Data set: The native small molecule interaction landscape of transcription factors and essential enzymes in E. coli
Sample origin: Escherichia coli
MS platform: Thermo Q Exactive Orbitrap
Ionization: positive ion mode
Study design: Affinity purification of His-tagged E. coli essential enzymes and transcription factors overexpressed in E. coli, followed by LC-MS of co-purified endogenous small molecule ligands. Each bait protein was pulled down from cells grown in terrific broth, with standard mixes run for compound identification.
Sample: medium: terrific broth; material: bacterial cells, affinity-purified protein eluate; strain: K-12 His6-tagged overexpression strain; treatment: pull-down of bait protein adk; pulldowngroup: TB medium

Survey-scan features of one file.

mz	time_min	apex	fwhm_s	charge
265.361	3.03	1.4e5	95	-
265.365	3.12	1.4e5	15	-
118.157	3.22	2.0e5	18	-
118.088	3.27	1.9e5	58	-
118.156	3.33	1.4e5	15	-
150.127	3.48	3.0e5	84	-
118.156	3.50	2.1e5	17	-
118.088	3.71	2.0e5	9	-
170.177	3.73	1.6e5	43	-
118.157	3.78	1.9e5	18	-
199.216	3.84	3.9e5	42	-
267.254	3.86	1.8e6	406	-
118.088	3.95	2.0e5	13	-
118.156	4.01	2.1e5	17	-
265.362	4.01	1.5e5	15	-
118.088	4.20	2.4e5	11	-
469.147	4.20	1.5e5	88	-
265.132	4.29	1.5e5	74	-
118.157	4.42	2.4e5	9	-
389.282	4.42	1.5e5	19	-
265.364	4.42	1.4e5	34	-
235.334	4.42	1.3e5	9	-
403.176	4.46	3.1e5	87	-
118.089	4.48	1.9e5	12	-
178.158	4.54	1.9e5	23	-
369.313	4.71	1.6e5	6	-
118.088	4.78	2.1e5	8	-
265.132	4.80	1.3e5	32	-
118.156	4.86	2.5e5	9	-
235.332	4.95	1.4e5	40	-
265.361	4.99	1.4e5	41	-
203.242	5.03	1.5e5	13	-
118.088	5.16	2.5e5	27	-
118.089	5.22	2.6e5	6	-
235.143	5.22	1.4e5	34	-
235.335	5.22	1.3e5	11	-
235.333	5.44	1.5e5	23	-
235.139	5.44	1.4e5	27	-
118.156	5.46	2.7e5	15	-
367.148	5.46	1.9e5	41	-
116.143	5.52	5.9e6	10	1
279.263	5.52	1.6e5	13	-
383.329	5.54	1.3e5	6	-
118.088	5.58	3.1e5	32	-
286.060	5.67	2.7e5	37	-
146.153	5.69	1.3e5	10	-
124.109	5.71	3.5e5	46	-
235.330	5.73	1.3e5	11	-
180.096	5.75	6.5e5	44	-
178.158	5.75	3.7e5	25	1
128.953	5.77	1.1e6	41	-
403.176	5.77	3.4e5	42	-
118.157	5.82	2.9e5	33	-
144.927	5.82	1.3e5	22	-
141.107	5.84	3.3e5	52	-
186.110	5.84	2.9e5	46	-
246.068	5.86	2.6e5	43	-
469.147	5.86	1.4e5	42	-
265.131	5.86	1.3e5	41	-
156.078	5.88	1.6e5	23	-
203.242	5.90	1.4e5	18	-
363.183	5.92	3.0e5	52	-
297.212	6.05	8.1e5	111	1
265.135	6.05	1.5e5	23	-
235.330	6.05	1.3e5	8	-
118.157	6.20	3.4e5	18	-
397.345	6.24	1.7e5	9	-
155.154	6.34	1.5e5	54	-
118.157	6.38	3.3e5	14	-
118.089	6.49	4.4e5	20	-
361.149	6.51	3.0e5	62	-
235.142	6.51	2.7e5	25	-
118.155	6.51	1.5e5	6	-
364.148	6.53	3.2e5	70	-
468.331	6.55	1.6e5	85	-
425.376	6.57	4.0e5	11	1
235.331	6.59	1.8e5	10	-
458.338	6.59	1.7e5	14	-
118.087	6.61	2.4e5	5	-
363.147	6.61	1.9e5	66	-
265.361	6.61	1.3e5	9	-
365.147	6.72	3.2e5	66	-
268.256	6.72	2.3e5	377	-
266.251	6.74	2.2e7	410	-
425.376	6.76	2.4e6	6	1
441.371	6.76	4.8e5	6	-
367.148	6.76	4.4e5	71	-
265.364	6.76	1.4e5	101	-
550.268	6.80	2.7e5	9	-
651.388	6.80	2.2e5	6	-
534.354	6.80	2.0e5	6	-
667.382	6.80	1.3e5	6	-
366.149	6.86	2.3e5	63	-
116.143	6.88	2.5e6	51	1
321.183	6.88	1.8e6	100	1
118.156	6.88	5.8e5	9	-
578.380	6.88	4.5e5	6	-
235.144	6.92	2.5e5	21	-
1067.353	6.94	1.4e5	403	-
118.157	6.96	6.2e5	22	-
369.150	6.96	2.4e5	51	-
622.406	6.96	2.0e5	6	-
710.458	7.03	1.5e5	7	-
666.433	7.03	1.4e5	5	-
265.131	7.03	1.3e5	26	-
362.279	7.05	1.4e5	7	-
123.091	7.07	1.3e5	69	-
353.207	7.09	1.8e5	125	-
203.243	7.09	1.6e5	35	-
343.295	7.15	1.3e6	5	1
460.410	7.15	7.9e5	5	1
444.415	7.15	5.0e5	6	-
561.428	7.17	1.3e5	6	-
513.407	7.19	1.2e5	6	-
235.334	7.21	3.5e5	34	-
652.417	7.21	1.5e5	5	-
501.408	7.25	8.7e6	7	1
517.402	7.25	2.3e6	7	1
533.397	7.25	9.9e5	7	1
523.374	7.25	7.0e5	7	-
390.264	7.25	6.7e5	5	-
406.259	7.25	3.0e5	6	-
319.190	7.25	2.5e5	33	-
789.528	7.25	2.4e5	5	-
469.403	7.27	2.3e8	6	1
485.398	7.27	5.6e7	5	1
501.392	7.27	1.9e7	5	1
441.371	7.27	4.7e5	5	-
574.264	7.27	4.5e5	5	-
507.380	7.27	3.5e5	5	-
235.144	7.27	2.6e5	17	-
475.613	7.27	1.9e5	5	-
622.406	7.27	1.6e5	6	-
192.174	7.27	1.5e5	52	-
545.356	7.29	1.7e5	12	-
877.776	7.29	1.2e5	112	-
409.161	7.31	1.4e6	5	-
526.277	7.31	1.0e6	5	1
488.300	7.33	2.3e6	5	1
504.294	7.33	3.4e5	5	-
754.485	7.33	1.4e5	7	-
710.459	7.33	1.3e5	10	-
525.429	7.35	1.1e6	5	-
541.423	7.35	2.8e5	5	-
527.423	7.35	1.4e5	10	-
644.472	7.37	4.0e5	4	-
235.141	7.37	3.6e5	40	-
798.511	7.37	1.5e5	6	-
515.423	7.39	1.7e7	7	1
531.418	7.39	3.5e6	7	1
547.413	7.39	1.9e6	7	1
483.418	7.39	4.7e5	5	-
569.395	7.39	3.3e5	6	1
235.336	7.39	2.2e5	20	-
238.245	7.41	1.9e5	34	-
513.428	7.43	1.1e6	5	-
118.088	7.47	6.6e5	52	-
477.379	7.51	1.1e6	5	-
518.406	7.51	1.3e5	19	-
567.415	7.53	2.0e5	6	-
529.439	7.55	8.2e7	7	1
545.433	7.55	2.3e7	7	1
561.428	7.55	1.2e7	7	1
488.313	7.55	2.4e6	5	-
583.410	7.55	1.1e6	7	1
625.480	7.55	1.0e6	5	-
504.307	7.55	8.2e5	5	1
548.433	7.55	3.5e5	6	-
450.300	7.55	3.1e5	7	-
466.295	7.55	2.5e5	8	-
541.439	7.55	1.9e5	9	-
605.392	7.55	1.3e5	6	-
497.433	7.56	4.5e6	5	1
513.428	7.56	1.2e6	5	1
371.326	7.56	5.7e5	5	-
601.481	7.56	5.7e5	5	-
488.441	7.56	4.9e5	5	-
516.331	7.58	5.5e6	5	1
532.326	7.58	1.4e6	5	-
554.307	7.58	9.4e5	4	-
437.192	7.58	8.0e5	5	-
425.376	7.58	1.3e5	37	-
689.533	7.62	1.2e6	5	1
238.246	7.62	2.7e5	46	-
733.559	7.64	9.2e5	5	-
543.454	7.66	1.7e7	7	1
559.449	7.66	5.0e6	7	1
575.444	7.66	3.6e6	7	1
258.223	7.66	9.5e5	42	-
118.157	7.66	8.2e5	45	-
777.585	7.66	6.0e5	5	-
235.334	7.66	4.8e5	18	-
597.426	7.66	4.5e5	7	1
546.455	7.68	2.1e5	5	-
181.131	7.70	1.4e5	37	-
511.449	7.72	7.0e5	4	-
541.460	7.74	5.0e6	5	1
557.454	7.74	1.3e6	5	-
573.449	7.74	1.0e6	4	-
279.264	7.74	3.9e5	87	-
